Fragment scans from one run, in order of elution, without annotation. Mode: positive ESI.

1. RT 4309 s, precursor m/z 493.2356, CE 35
476.3344 8%
475.3626 18%
372.3658 4%
364.1805 100%
275.2037 8%
251.1380 10%
243.1037 13%
217.1341 24%
171.0765 3%

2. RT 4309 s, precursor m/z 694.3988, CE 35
677.4193 100%
676.6915 29%
663.2730 17%
662.0647 17%
651.1233 10%
645.3508 14%
636.3452 11%
633.7896 18%
617.0187 15%
580.7643 17%
568.5038 11%
565.5938 12%
564.4482 24%
537.3942 18%
517.5357 13%
515.6104 11%
417.3845 18%
387.2809 15%

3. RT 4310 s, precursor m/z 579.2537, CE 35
562.4233 100%
561.4814 43%
544.3028 12%
534.3776 28%
519.4224 18%
450.2903 36%
433.1860 99%
427.3279 21%
411.1953 27%
410.2413 20%
404.2075 22%
394.2435 16%
386.3897 13%
385.1867 41%
368.1569 20%
364.1787 12%
300.1528 28%
281.1805 19%

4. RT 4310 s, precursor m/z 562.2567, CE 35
487.2442 12%
433.2983 42%
432.6542 5%
416.3168 3%
415.2832 100%
287.1702 3%

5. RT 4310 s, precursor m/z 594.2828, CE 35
519.3120 4%
421.1187 3%
403.2686 100%

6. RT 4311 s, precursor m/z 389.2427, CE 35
372.2943 94%
371.2910 36%
361.4076 25%
354.2748 8%
344.3360 6%
326.3152 5%
323.2872 16%
260.2802 29%
243.1839 5%
225.0041 13%
215.1920 7%
213.1544 5%
196.0576 36%
195.1107 7%
183.9671 29%
159.0037 100%
141.9606 16%
130.0421 34%

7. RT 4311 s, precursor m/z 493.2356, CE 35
476.4059 5%
475.2860 17%
474.4282 3%
449.1588 4%
364.2108 100%
275.1558 12%
251.1446 13%
243.1507 10%
217.1720 24%

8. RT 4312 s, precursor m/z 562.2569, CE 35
487.2473 12%
433.1749 43%
415.2858 100%
287.2318 3%

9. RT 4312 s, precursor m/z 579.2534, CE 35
563.4445 29%
562.3553 100%
561.5071 42%
544.3539 13%
534.3463 15%
519.2372 15%
451.3716 14%
450.3358 27%
434.2832 31%
433.2823 92%
427.3427 20%
411.1750 19%
410.2744 25%
392.2570 13%
386.1790 14%
385.1661 38%
368.2231 19%
300.0881 32%

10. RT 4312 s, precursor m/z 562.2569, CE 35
488.2894 5%
487.2779 12%
434.2161 17%
433.1792 59%
416.2996 41%
415.3284 100%

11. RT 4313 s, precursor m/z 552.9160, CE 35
535.5693 4%
534.6547 10%
477.2567 9%
422.9932 13%
406.3230 10%
405.3204 100%
404.2744 25%
403.3366 13%

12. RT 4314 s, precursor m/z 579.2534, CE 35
563.2684 25%
562.2802 100%
561.3477 32%
544.3064 13%
534.3857 21%
450.2492 22%
434.3917 20%
433.2784 90%
427.2138 14%
411.2016 28%
410.1282 15%
404.2841 19%
386.2690 15%
385.1489 36%
368.1660 14%
364.0997 14%
300.0563 19%
281.0502 15%

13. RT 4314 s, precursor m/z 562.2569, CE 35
488.3671 6%
487.2755 13%
434.1716 21%
433.2264 65%
416.3123 51%
415.3323 100%
287.2136 4%

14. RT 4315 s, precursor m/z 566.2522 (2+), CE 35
824.4671 13%
557.4113 39%
548.4468 100%
547.5132 35%
529.0637 18%
521.3367 21%
501.8546 16%
492.8557 13%
491.3610 16%
436.2222 22%
434.2261 17%
419.3415 45%
418.3356 27%
417.4404 12%
401.2115 21%
275.2486 13%
272.0743 16%
271.0746 29%

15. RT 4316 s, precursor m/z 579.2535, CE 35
563.4509 24%
562.3688 100%
561.5093 37%
534.3690 16%
519.2676 17%
451.3192 12%
450.3514 19%
434.2710 18%
433.2852 79%
427.2396 20%
411.1947 22%
410.2272 21%
405.2914 12%
404.3109 17%
385.1902 36%
368.1817 13%
300.1399 23%
281.2043 14%

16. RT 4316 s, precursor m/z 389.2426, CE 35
373.3018 20%
372.2890 48%
371.4281 11%
362.3346 6%
361.3069 8%
323.2339 9%
260.2195 17%
225.0694 8%
213.1147 4%
197.0978 4%
196.0339 22%
194.9971 5%
183.9582 11%
159.9910 100%
159.0004 16%
141.9344 13%
129.9117 6%
113.9826 6%

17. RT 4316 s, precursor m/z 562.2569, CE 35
545.3497 3%
488.3386 5%
487.2800 11%
434.2746 16%
433.1808 54%
416.3120 45%
415.2939 100%
287.2496 3%

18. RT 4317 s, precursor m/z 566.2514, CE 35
557.4119 24%
556.6367 11%
548.3400 100%
547.4310 21%
528.9189 13%
521.3246 15%
519.9643 12%
501.6535 15%
492.7267 12%
491.4592 17%
436.1716 14%
434.1716 11%
419.3598 28%
418.3724 26%
401.3311 14%
308.2710 12%
272.1237 15%
271.0324 18%

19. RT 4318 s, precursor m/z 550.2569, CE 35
476.2926 5%
475.2922 8%
422.2747 4%
421.2225 10%
404.2877 52%
403.3159 100%

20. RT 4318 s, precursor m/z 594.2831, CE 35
578.3531 6%
577.5338 5%
564.3301 100%
521.3609 8%
489.1940 8%
405.2953 15%
404.3009 53%
403.2496 22%

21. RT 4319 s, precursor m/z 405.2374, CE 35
388.2662 41%
387.2534 100%
377.4048 5%
370.3594 13%
369.2173 17%
359.2719 9%
342.2724 3%
341.2298 4%
276.2198 7%
259.2270 6%
258.2154 5%
225.0383 13%

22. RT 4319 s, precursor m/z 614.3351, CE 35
604.9297 12%
597.4239 8%
596.7310 27%
595.6708 100%
581.2329 15%
550.2054 15%
548.9861 13%
540.4659 16%
539.5059 14%
529.2126 11%
496.7943 8%
483.1525 8%
476.3133 8%
439.1070 14%
429.8149 13%
423.3848 16%
378.3725 8%
263.0839 8%

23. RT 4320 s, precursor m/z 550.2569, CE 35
475.3649 8%
421.1105 8%
403.2972 100%

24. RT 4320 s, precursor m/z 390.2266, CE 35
373.3174 12%
372.3066 38%
361.3175 7%
354.2586 3%
344.2424 3%
323.3327 8%
261.2020 3%
260.2175 11%
225.0758 5%
196.0555 15%
195.0105 4%
184.0900 9%
160.0071 100%
142.0354 12%
130.0096 4%
113.9271 5%

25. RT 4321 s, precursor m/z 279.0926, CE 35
219.1031 5%
202.1006 4%
201.0425 100%

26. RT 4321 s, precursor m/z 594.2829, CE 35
578.3744 6%
577.6698 4%
564.3159 100%
563.7123 5%
521.3436 10%
489.3478 6%
435.2535 5%
405.2816 10%
404.2819 33%
403.4274 12%

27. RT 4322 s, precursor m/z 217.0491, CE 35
201.9787 100%
188.9608 6%
173.0231 16%

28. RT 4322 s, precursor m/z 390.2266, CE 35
374.2928 4%
373.2561 13%
372.1952 6%
261.2967 3%
196.1711 3%
183.9647 8%
161.0731 16%
159.9979 100%
142.0569 11%
114.0410 5%

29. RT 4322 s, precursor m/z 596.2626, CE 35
578.3337 9%
577.4134 5%
564.3182 100%
521.3041 8%
489.3928 6%
460.3549 4%
435.2596 5%
405.2399 8%
404.3206 27%
403.2302 8%
322.2692 3%
277.1912 3%
275.1689 4%

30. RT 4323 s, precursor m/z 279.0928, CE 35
219.1595 5%
202.0490 4%
201.0617 100%

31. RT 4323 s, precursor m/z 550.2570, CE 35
475.4503 7%
421.1511 10%
403.3037 100%

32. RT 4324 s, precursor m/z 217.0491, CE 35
201.9996 100%
189.0936 6%
172.9743 13%

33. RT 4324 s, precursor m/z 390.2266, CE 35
374.3567 4%
373.2739 10%
372.4350 5%
183.9796 6%
161.0819 22%
159.9725 100%
141.9892 11%
113.9178 6%

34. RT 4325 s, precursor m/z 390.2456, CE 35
373.2812 7%
372.3124 12%
195.9965 4%
184.0815 7%
159.9875 100%
141.9734 10%
113.9852 6%

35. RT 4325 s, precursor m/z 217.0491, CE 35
201.9471 100%
188.9986 6%
173.0153 13%

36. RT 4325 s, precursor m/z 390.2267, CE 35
373.2707 10%
372.2508 6%
184.1113 6%
161.0115 9%
159.9648 100%
141.9671 11%
113.9589 5%

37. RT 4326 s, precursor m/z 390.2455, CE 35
373.2696 6%
372.2983 10%
196.0979 3%
184.0408 9%
159.9475 100%
142.0647 10%
114.0141 5%

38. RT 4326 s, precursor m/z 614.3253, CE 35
598.3196 33%
597.3721 91%
596.3427 100%
595.5558 83%
581.6274 26%
578.5916 36%
569.7491 22%
568.3353 41%
539.4249 22%
532.2093 33%
495.4320 32%
479.6718 28%
471.1130 27%
460.5124 25%
451.3992 22%
439.2139 34%
437.2187 31%
403.1071 76%

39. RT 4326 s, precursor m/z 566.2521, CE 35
557.1789 37%
548.3351 100%
547.2589 16%
519.7496 11%
492.7606 17%
491.4020 21%
473.3859 10%
437.2566 14%
436.3348 9%
434.2344 17%
419.3018 32%
404.3430 15%
401.4027 19%
388.1190 8%
352.3785 13%
316.2209 12%
272.1775 19%
271.1305 17%

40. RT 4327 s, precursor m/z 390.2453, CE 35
373.3758 6%
372.2065 11%
184.0476 8%
159.9682 100%
142.0554 11%
113.9633 5%

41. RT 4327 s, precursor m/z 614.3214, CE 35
604.8571 48%
598.9812 51%
597.2763 19%
596.4111 100%
595.3086 77%
591.3196 18%
582.5801 42%
578.3898 17%
577.3825 18%
565.5466 21%
549.9551 21%
524.3459 19%
510.2978 25%
505.8095 16%
489.1811 30%
404.4659 33%
403.3806 67%
369.2379 22%

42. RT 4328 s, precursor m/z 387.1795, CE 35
378.3611 11%
370.2362 42%
369.2536 86%
368.4519 21%
359.3221 13%
341.1142 16%
327.2053 12%
281.1464 100%
265.1889 29%
263.0828 55%
258.1705 67%
249.1545 50%
244.9883 16%
233.0638 21%
144.9513 16%
137.0335 11%
126.9471 45%
118.9245 39%

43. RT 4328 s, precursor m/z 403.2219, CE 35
394.2941 4%
386.3252 100%
385.2697 37%
375.2788 34%
368.2636 19%
367.3083 5%
358.2526 8%
357.2414 12%
342.4243 4%
340.3252 8%
274.3060 24%
257.2783 5%
234.2457 9%
225.1376 6%
215.0888 8%
211.0537 29%
165.0028 4%
130.0203 4%

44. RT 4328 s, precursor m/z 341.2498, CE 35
323.2677 100%
305.2351 3%
135.0286 3%

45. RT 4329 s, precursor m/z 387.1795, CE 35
370.2970 29%
369.2813 59%
368.4281 17%
359.3024 13%
341.2759 13%
324.1378 8%
281.0609 100%
265.0829 38%
263.1202 61%
258.1310 42%
248.9937 23%
245.0902 16%
233.0182 20%
225.1129 7%
180.7969 5%
144.9476 16%
127.0331 33%
118.9275 38%

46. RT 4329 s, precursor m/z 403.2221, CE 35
386.2897 100%
385.2210 39%
375.3748 30%
368.2640 20%
367.2953 9%
358.2686 8%
357.3234 13%
340.2708 10%
292.2795 4%
274.2039 33%
257.1997 4%
234.1260 9%
231.0400 5%
225.1268 8%
211.1001 29%
196.1585 5%
191.1008 4%
165.0454 5%

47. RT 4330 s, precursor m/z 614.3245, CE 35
598.1582 15%
596.3581 100%
595.4645 94%
585.5276 26%
582.4829 18%
581.5016 40%
579.7772 32%
570.1744 16%
553.0382 21%
533.2757 15%
493.3445 17%
467.5255 17%
452.2816 17%
404.2611 27%
403.3046 74%
393.2379 15%
369.1706 14%
311.2136 16%

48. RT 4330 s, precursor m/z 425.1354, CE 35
415.4017 7%
408.3528 19%
407.3187 100%
406.4162 29%
393.3143 7%
392.2231 9%
381.4267 18%
379.3275 13%
365.2341 17%
352.3452 6%
351.2754 6%
348.3760 6%
331.3851 7%
321.1740 6%
270.1229 6%
260.1722 6%
255.0408 6%
237.2250 7%

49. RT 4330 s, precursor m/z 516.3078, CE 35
498.4094 73%
184.0851 100%

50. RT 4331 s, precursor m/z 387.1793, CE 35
370.3047 11%
369.2043 37%
368.2713 16%
341.3765 5%
281.1769 100%
265.1678 41%
263.1319 70%
258.1674 22%
249.1218 13%
245.1154 18%
234.0490 8%
233.0309 17%
223.1293 5%
214.9498 5%
145.0415 17%
136.9794 9%
126.9720 45%
119.0257 33%

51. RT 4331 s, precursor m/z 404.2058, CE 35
387.3054 74%
386.4316 100%
385.3825 26%
376.4231 5%
375.2856 21%
369.3199 7%
368.2614 18%
367.2211 5%
358.3204 9%
340.3513 4%
275.2457 9%
274.2419 18%
234.1024 7%
232.2126 3%
225.1723 4%
211.0550 24%
191.1983 4%
165.1077 4%

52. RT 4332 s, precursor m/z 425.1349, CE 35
408.3577 20%
407.3338 100%
406.3310 49%
392.3476 11%
388.2581 7%
383.8331 7%
381.2986 30%
380.4408 8%
379.2254 13%
371.2679 9%
367.4182 13%
365.1910 11%
364.2137 8%
335.3221 11%
323.0503 9%
310.3499 11%
298.2093 7%
293.0978 9%

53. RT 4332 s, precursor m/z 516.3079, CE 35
498.3777 60%
184.0366 100%

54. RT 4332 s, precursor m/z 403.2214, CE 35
386.2613 100%
385.3393 29%
384.7104 4%
375.3778 34%
368.2495 25%
367.2682 8%
358.2387 8%
357.2505 13%
340.3594 7%
274.1576 32%
257.2225 5%
234.1080 14%
225.0963 4%
215.0942 4%
211.1276 31%
209.1897 4%
191.1911 7%
130.0004 5%

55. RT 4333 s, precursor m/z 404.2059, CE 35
387.2589 63%
386.4612 100%
385.3923 22%
376.4127 7%
375.3298 18%
369.3906 4%
368.2806 16%
358.3676 7%
357.3222 7%
342.3134 3%
340.2979 5%
275.2945 3%
274.1410 22%
234.1505 7%
211.0468 27%
165.0924 4%
130.0291 3%

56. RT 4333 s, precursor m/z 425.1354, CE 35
416.7306 10%
415.9151 10%
414.9594 15%
410.4828 11%
407.3962 100%
406.4674 40%
401.9963 7%
397.1166 8%
392.3509 19%
383.2853 13%
381.2459 27%
379.1338 12%
366.6718 8%
365.2012 23%
364.4333 12%
347.2170 11%
298.2934 8%
183.1873 10%

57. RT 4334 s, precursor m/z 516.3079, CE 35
498.3723 60%
184.0975 100%

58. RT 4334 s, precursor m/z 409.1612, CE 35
399.8564 7%
392.2466 4%
391.2805 57%
390.3729 100%
379.2544 7%
377.4579 7%
376.2472 4%
373.2749 4%
372.2224 7%
363.2322 7%
362.2588 4%
351.3508 9%
349.2602 10%
348.4260 9%
332.3333 4%
289.1894 64%
288.2594 10%
281.1271 4%

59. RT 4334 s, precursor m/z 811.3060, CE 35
793.4705 100%
792.6700 96%
779.6105 88%
778.5085 84%
764.6244 64%
756.9062 86%
681.2706 53%
672.7176 43%
660.7272 49%
657.3881 48%
639.4602 66%
593.8055 38%
534.3878 83%
484.4815 38%
426.2305 43%
425.3066 43%
392.0650 39%
306.1583 61%

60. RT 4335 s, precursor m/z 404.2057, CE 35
387.2381 100%
386.4107 97%
385.3137 17%
376.3333 6%
375.3166 19%
369.2823 6%
368.2930 14%
367.3319 4%
358.3682 8%
357.2829 7%
342.2520 4%
341.3746 3%
340.2268 6%
275.2309 6%
274.1304 21%
234.0845 9%
211.0375 27%
165.0706 4%

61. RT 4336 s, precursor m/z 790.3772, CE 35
772.8648 69%
772.1730 100%
771.1531 59%
769.6454 30%
762.5396 62%
755.9803 59%
754.7917 29%
736.4482 29%
729.4550 33%
707.7897 37%
699.7216 36%
677.4705 33%
652.7974 36%
624.1078 30%
591.2292 26%
529.5045 42%
463.9316 39%
365.4350 33%

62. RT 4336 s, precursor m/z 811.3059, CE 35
793.4680 100%
792.5896 74%
780.7254 16%
779.6412 44%
778.6188 29%
775.9329 29%
739.6116 17%
737.3741 15%
715.8013 22%
690.3586 19%
609.8320 19%
533.4645 23%
503.3269 15%
499.2720 38%
427.1896 37%
424.3426 16%
396.3356 22%
257.2134 16%

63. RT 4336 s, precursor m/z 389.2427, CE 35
372.3753 100%
371.3037 28%
361.2978 25%
354.3064 11%
344.3234 5%
326.1589 8%
323.3610 22%
260.1984 27%
243.2515 5%
225.1219 14%
215.1265 7%
213.1842 8%
196.1344 37%
195.1007 9%
183.9804 5%
177.0021 8%
159.0440 17%
130.1089 11%

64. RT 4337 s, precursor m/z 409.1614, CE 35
400.0212 4%
391.2893 50%
390.3922 100%
381.3387 5%
379.3315 6%
377.2221 3%
373.4057 4%
362.3620 4%
352.4245 4%
351.2998 10%
349.0179 21%
347.2932 6%
332.8144 4%
325.3302 4%
289.2166 83%
288.3313 15%
280.2397 5%
262.9972 4%

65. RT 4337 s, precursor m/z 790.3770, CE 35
784.4911 16%
772.3066 100%
771.3767 46%
758.4730 22%
754.3117 19%
753.5828 23%
729.5005 53%
716.9164 20%
681.6340 16%
660.3315 23%
644.3441 22%
643.5640 21%
636.3947 20%
596.8564 16%
584.4608 20%
571.3965 17%
513.6838 16%
512.3125 23%

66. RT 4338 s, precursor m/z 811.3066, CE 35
793.3649 43%
792.6204 100%
780.6848 18%
779.6513 41%
778.4459 50%
766.7700 18%
749.4174 21%
734.2624 30%
710.6133 34%
682.5618 26%
656.8665 40%
632.3557 24%
550.5013 22%
534.3775 19%
533.4286 24%
427.4260 21%
425.1907 19%
308.1460 18%

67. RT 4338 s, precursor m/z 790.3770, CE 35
774.9090 30%
774.2359 66%
773.2761 91%
759.6499 39%
747.9085 20%
743.5207 19%
731.7125 22%
671.1069 23%
661.5226 31%
653.3720 38%
631.2883 30%
594.5505 20%
552.9708 20%
545.5242 21%
533.1987 100%
525.6821 26%
482.5057 32%
300.3753 26%

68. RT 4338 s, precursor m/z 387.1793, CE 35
370.2148 14%
369.1580 11%
282.2175 28%
281.0968 100%
266.1680 9%
265.1100 32%
264.1693 23%
262.9963 67%
248.9898 7%
245.0629 13%
234.0805 8%
232.9903 23%
203.0731 8%
145.0338 14%
137.0594 13%
128.0582 9%
126.9311 52%
119.0214 37%

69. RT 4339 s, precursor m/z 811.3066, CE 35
794.1498 100%
793.2573 57%
779.4142 22%
776.6870 68%
768.5533 40%
767.6248 30%
754.6736 24%
742.9532 36%
739.1132 43%
654.1908 22%
568.2383 25%
534.4363 23%
458.7957 31%
440.6564 21%
425.3976 34%
406.8457 26%
404.3255 30%
395.4880 30%

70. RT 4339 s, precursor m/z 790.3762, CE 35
782.0822 56%
772.3797 100%
771.5926 47%
762.3212 39%
746.5471 75%
716.9962 33%
678.0841 40%
670.3156 26%
660.8078 53%
657.5757 36%
607.6424 45%
589.7489 36%
506.7905 41%
482.2097 24%
453.1758 35%
403.1973 38%
378.4611 24%
245.2198 30%

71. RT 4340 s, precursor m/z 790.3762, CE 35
782.1340 47%
774.7572 55%
773.4396 100%
772.3765 67%
769.8085 30%
753.8498 32%
747.4534 47%
699.5060 55%
697.2038 31%
645.4518 27%
549.4025 41%
533.3359 87%
516.4823 49%
501.9716 50%
492.3351 44%
469.5571 32%
421.4814 47%
411.4144 46%

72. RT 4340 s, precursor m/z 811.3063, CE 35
795.5606 33%
794.7394 89%
793.8779 100%
787.9776 66%
780.3878 51%
779.5869 36%
767.1313 41%
755.0081 50%
750.3631 53%
743.9791 37%
734.7375 31%
711.6591 46%
691.3078 32%
683.5392 43%
605.7101 38%
552.7029 72%
551.1260 42%
425.3910 31%

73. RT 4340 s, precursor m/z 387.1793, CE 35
370.2972 15%
369.2468 25%
327.3371 8%
282.1353 43%
281.0859 100%
266.1917 17%
265.1709 36%
264.1049 28%
262.9627 62%
244.9911 15%
233.9781 11%
232.9772 32%
203.0233 11%
145.0487 26%
137.1643 12%
126.9766 59%
119.9597 12%
119.0020 46%

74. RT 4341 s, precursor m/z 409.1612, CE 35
400.3700 4%
391.3269 39%
390.4247 100%
384.0706 6%
379.0177 17%
376.7602 11%
372.4129 5%
364.1447 3%
362.2634 6%
351.2052 7%
349.2322 16%
348.3659 9%
289.0931 95%
288.1845 25%
229.2920 6%
223.2806 4%

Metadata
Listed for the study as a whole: Petroselinum crispum, blank sample
Instrument: LTQ-FT (Thermo Fisher Scientific)
This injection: tissue: root; organism: Petroselinum crispum; treatment: cultivation shelf grown; cultivar: Paramount
Data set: LC-MS analysis of parsley
